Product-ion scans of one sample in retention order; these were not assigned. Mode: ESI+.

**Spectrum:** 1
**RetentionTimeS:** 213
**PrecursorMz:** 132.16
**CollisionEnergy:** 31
Peak m/z | RA
86.25 | 1.00

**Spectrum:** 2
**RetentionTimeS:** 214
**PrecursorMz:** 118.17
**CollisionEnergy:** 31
Peak m/z | RA
72.13 | 1.00

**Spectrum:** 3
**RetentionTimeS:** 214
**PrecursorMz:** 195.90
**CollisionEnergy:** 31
Peak m/z | RA
163.92 | 1.00
178.07 | 0.04

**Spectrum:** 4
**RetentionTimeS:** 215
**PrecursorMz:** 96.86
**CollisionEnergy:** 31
Peak m/z | RA
55.18 | 0.30
67.02 | 0.08
68.07 | 0.07
69.16 | 1.00
79.12 | 0.86
96.93 | 0.05

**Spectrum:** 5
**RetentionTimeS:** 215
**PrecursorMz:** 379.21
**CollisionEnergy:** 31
Peak m/z | RA
244.15 | 0.08
245.23 | 0.11
360.41 | 0.04
361.50 | 0.06
362.19 | 0.76
370.64 | 1.00

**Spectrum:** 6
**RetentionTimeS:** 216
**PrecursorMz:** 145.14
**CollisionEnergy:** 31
Peak m/z | RA
85.10 | 1.00
86.13 | 0.07
99.16 | 0.05
101.05 | 0.06
103.18 | 0.05
126.09 | 0.05
127.06 | 0.57

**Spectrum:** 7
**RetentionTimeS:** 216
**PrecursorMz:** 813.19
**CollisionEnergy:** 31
Peak m/z | RA
773.49 | 0.09
775.01 | 0.10
775.73 | 0.10
776.94 | 0.12
777.76 | 0.12
779.95 | 0.15
780.82 | 0.26
783.56 | 0.12
786.80 | 0.24
788.02 | 0.09
790.28 | 0.59
791.13 | 0.12
792.32 | 0.13
793.77 | 0.20
795.61 | 0.13
797.16 | 0.21
798.06 | 0.09
799.09 | 0.44
800.25 | 0.28
800.92 | 0.33
802.45 | 1.00
803.31 | 0.14

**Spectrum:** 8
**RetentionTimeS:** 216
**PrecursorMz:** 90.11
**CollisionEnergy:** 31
Peak m/z | RA
56.98 | 0.03
61.45 | 0.63
62.19 | 0.42
72.09 | 1.00
73.19 | 0.04
90.05 | 0.03

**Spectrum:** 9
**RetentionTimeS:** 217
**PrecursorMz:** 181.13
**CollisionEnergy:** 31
Peak m/z | RA
132.35 | 0.05
133.15 | 0.62
134.13 | 1.00
135.12 | 0.25
148.95 | 0.33
161.98 | 0.04
163.05 | 0.06

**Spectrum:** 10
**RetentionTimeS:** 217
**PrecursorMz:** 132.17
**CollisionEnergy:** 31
Peak m/z | RA
86.25 | 1.00

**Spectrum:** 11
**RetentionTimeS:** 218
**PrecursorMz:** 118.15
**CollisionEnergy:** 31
Peak m/z | RA
72.09 | 1.00

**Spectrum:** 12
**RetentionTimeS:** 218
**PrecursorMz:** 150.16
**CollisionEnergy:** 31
Peak m/z | RA
104.17 | 0.05
107.10 | 0.51
108.20 | 0.06
117.19 | 0.04
121.11 | 0.16
122.23 | 0.24
123.09 | 0.91
130.13 | 0.12
131.09 | 0.88
132.09 | 1.00
133.16 | 0.32
150.23 | 0.23

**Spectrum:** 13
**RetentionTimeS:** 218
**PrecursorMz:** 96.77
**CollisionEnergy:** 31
Peak m/z | RA
55.17 | 0.61
67.25 | 0.05
69.08 | 0.83
79.15 | 1.00

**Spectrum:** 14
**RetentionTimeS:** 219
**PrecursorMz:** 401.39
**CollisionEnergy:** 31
Peak m/z | RA
384.28 | 0.77
392.71 | 1.00

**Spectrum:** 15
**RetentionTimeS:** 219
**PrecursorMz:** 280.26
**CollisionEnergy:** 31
Peak m/z | RA
207.22 | 0.07
219.22 | 0.06
234.23 | 1.00
235.23 | 0.16
236.21 | 0.07

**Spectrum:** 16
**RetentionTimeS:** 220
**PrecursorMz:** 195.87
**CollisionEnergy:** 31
Peak m/z | RA
163.94 | 1.00
177.10 | 0.03
178.08 | 0.05

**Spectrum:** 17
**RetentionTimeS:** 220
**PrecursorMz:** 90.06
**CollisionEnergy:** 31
Peak m/z | RA
57.16 | 0.04
58.17 | 0.05
60.69 | 0.08
61.92 | 0.78
72.03 | 1.00
73.03 | 0.04

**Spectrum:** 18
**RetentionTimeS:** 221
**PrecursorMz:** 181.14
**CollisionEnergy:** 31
Peak m/z | RA
132.32 | 0.04
133.17 | 0.61
134.14 | 1.00
135.14 | 0.22
148.96 | 0.14
162.03 | 0.04
163.06 | 0.05

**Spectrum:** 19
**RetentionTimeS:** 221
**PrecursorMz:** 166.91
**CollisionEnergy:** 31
Peak m/z | RA
107.16 | 0.05
120.09 | 1.00
121.12 | 0.17
123.16 | 0.09
125.14 | 0.04
133.95 | 0.03
134.96 | 0.74
138.10 | 0.12
139.13 | 0.11
148.14 | 0.08
149.05 | 0.46
150.06 | 0.24

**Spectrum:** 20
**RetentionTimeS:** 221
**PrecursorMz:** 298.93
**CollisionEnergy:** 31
Peak m/z | RA
150.11 | 1.00

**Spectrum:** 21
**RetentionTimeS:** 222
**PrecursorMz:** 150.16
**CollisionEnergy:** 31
Peak m/z | RA
122.09 | 0.16
123.21 | 0.05
130.12 | 0.13
131.15 | 0.88
132.11 | 1.00
133.16 | 0.15
148.13 | 0.03
150.14 | 0.19

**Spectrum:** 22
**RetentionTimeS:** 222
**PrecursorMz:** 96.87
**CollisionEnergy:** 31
Peak m/z | RA
55.20 | 0.61
57.09 | 0.03
67.06 | 0.09
69.11 | 1.00
79.18 | 1.00

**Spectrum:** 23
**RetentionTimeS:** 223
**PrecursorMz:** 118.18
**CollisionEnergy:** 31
Peak m/z | RA
72.12 | 1.00

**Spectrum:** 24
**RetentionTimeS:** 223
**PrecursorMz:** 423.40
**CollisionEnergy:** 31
Peak m/z | RA
229.65 | 0.03
251.53 | 0.03
273.48 | 0.05
404.27 | 0.10
405.45 | 0.12
406.35 | 1.00
414.64 | 0.60

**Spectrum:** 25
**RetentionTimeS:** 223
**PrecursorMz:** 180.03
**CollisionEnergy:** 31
Peak m/z | RA
121.14 | 0.03
132.13 | 0.04
133.11 | 0.18
134.09 | 0.13
161.13 | 0.17
163.02 | 1.00

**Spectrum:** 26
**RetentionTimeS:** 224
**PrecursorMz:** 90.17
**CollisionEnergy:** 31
Peak m/z | RA
57.21 | 0.03
60.02 | 0.10
61.24 | 0.29
62.05 | 0.72
72.06 | 1.00
73.04 | 0.05

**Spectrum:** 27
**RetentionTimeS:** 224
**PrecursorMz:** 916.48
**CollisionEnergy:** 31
Peak m/z | RA
579.10 | 0.27
641.87 | 0.08
672.26 | 0.10
689.25 | 0.14
690.22 | 0.34
691.22 | 0.10
698.77 | 0.20
707.26 | 0.49
708.30 | 0.17
723.57 | 0.10
743.58 | 0.39
767.52 | 0.08
800.11 | 1.00
801.05 | 0.08
835.08 | 0.23
843.00 | 0.31
848.61 | 0.56
849.32 | 0.34
849.96 | 0.20
858.58 | 0.09
859.28 | 0.11
885.12 | 0.19

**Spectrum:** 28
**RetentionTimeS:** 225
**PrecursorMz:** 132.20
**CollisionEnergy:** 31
Peak m/z | RA
86.11 | 1.00

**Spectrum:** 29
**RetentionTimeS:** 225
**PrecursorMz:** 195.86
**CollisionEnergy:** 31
Peak m/z | RA
150.14 | 0.06
163.92 | 1.00
167.05 | 0.07
177.06 | 0.05
178.03 | 0.05

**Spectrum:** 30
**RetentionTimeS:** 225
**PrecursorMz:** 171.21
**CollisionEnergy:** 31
Peak m/z | RA
72.07 | 0.10
89.05 | 1.00
152.14 | 0.03

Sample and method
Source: Rattus norvegicus
Acquired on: Thermo Q Exactive Orbitrap
Material: brain tissue
Method: positive mode, reversed phase C18-PFP
Run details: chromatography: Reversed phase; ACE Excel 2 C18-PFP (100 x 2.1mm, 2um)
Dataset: Cocaine administration and withdrawal
